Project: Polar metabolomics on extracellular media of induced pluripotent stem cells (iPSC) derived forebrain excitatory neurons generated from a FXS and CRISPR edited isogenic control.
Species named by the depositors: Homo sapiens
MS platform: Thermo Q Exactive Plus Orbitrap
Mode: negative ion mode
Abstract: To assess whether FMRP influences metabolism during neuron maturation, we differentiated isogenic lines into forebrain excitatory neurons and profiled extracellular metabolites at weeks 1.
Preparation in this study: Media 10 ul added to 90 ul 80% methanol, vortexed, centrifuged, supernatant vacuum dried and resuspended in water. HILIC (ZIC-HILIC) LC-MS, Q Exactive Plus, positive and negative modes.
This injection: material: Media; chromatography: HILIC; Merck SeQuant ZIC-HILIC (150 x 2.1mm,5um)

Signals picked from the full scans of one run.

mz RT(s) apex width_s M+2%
76.969 476 5.7e5 65 -
89.023 477 8.7e5 49 -
91.029 477 6.1e5 14 -
112.039 477 3.5e5 16 -
130.050 478 4.9e5 6 -
118.050 480 5.7e7 13 -
74.023 480 4.5e6 9 -
107.035 480 2.5e6 4 -
94.979 480 2.4e6 32 -
259.091 480 2.0e6 10 1
72.008 480 7.2e5 10 -
237.091 480 4.3e5 29 -
306.100 480 6.6e5 13 -
298.115 481 9.5e6 12 2
93.033 481 4.6e5 22 -
134.046 481 3.4e5 21 -
290.088 483 4.6e5 13 -
295.103 484 4.8e5 10 -
165.040 486 6.2e5 14 -
310.115 488 9.1e5 13 3
316.115 490 4.9e5 22 -
107.035 491 4.0e6 6 -
155.065 491 2.0e6 10 -
106.040 493 7.1e6 9 -
145.051 493 1.9e6 9 4
132.056 493 1.8e6 9 -
109.040 493 1.7e6 10 -
83.024 493 1.1e6 7 -
131.035 493 1.1e6 9 20
118.040 493 8.5e5 6 -
91.029 493 8.4e5 35 -
157.051 493 8.1e5 9 -
136.051 493 7.5e5 36 -
121.051 493 7.4e5 49 -
122.035 493 7.2e5 9 -
134.035 493 7.1e5 9 -
130.040 493 6.8e5 11 -
171.067 493 6.6e5 29 -
120.056 493 6.5e5 7 -
334.126 493 6.3e5 17 -
163.062 493 5.9e5 49 -
105.045 493 5.6e5 23 -
90.008 493 5.6e5 22 -
175.062 493 5.0e5 9 -
186.078 493 4.5e5 17 -
150.066 493 4.4e5 9 -
82.028 493 4.4e5 101 -
147.067 493 4.4e5 17 -
110.071 493 4.0e5 11 -
81.044 493 4.0e5 66 -
108.019 493 3.8e5 9 -
155.058 493 3.6e5 19 -
123.055 493 3.5e5 23 -
144.056 493 3.4e5 7 -
331.114 493 6.4e5 17 2
179.055 494 1.3e6 29 -
89.023 494 1.2e6 33 -
93.045 494 6.2e5 20 -
137.035 494 4.4e5 20 -
154.061 496 3.2e7 19 1
367.105 496 5.7e6 20 3
161.045 496 2.0e6 29 -
366.109 496 1.5e6 20 -
101.023 496 7.5e5 32 -
71.012 496 6.6e5 19 -
176.043 496 4.6e5 19 -
85.028 496 4.4e5 32 -
113.023 499 1.4e6 24 -
131.035 500 5.2e5 4 -
365.052 500 5.0e5 30 -
130.086 501 6.7e6 52 -
114.055 501 1.9e6 19 -
124.006 501 1.5e6 12 5
165.018 501 9.5e5 14 -
193.035 503 5.1e6 13 -
121.028 503 6.5e5 19 -
131.045 506 1.3e6 14 -
146.045 507 1.4e6 16 -
466.124 507 3.7e5 10 -
266.088 507 3.5e6 14 2
131.035 510 1.0e6 26 -
83.024 510 8.8e5 33 -
473.163 511 1.3e6 12 -
608.205 511 8.6e5 10 6
341.109 513 5.3e6 13 3
496.179 514 2.8e6 18 5
94.979 514 2.1e6 20 -
404.105 514 1.4e6 14 4
377.086 514 6.2e5 16 -
460.168 514 3.4e5 14 4
104.034 522 7.0e6 6 -
446.152 522 2.4e6 10 4
106.040 526 4.4e6 13 -
116.071 527 4.6e6 71 -
74.023 527 2.7e6 9 -
114.055 527 1.7e6 65 -
281.087 529 1.2e6 16 -
105.037 529 5.6e5 16 -
93.033 529 5.0e5 87 -
189.012 529 4.0e5 14 -
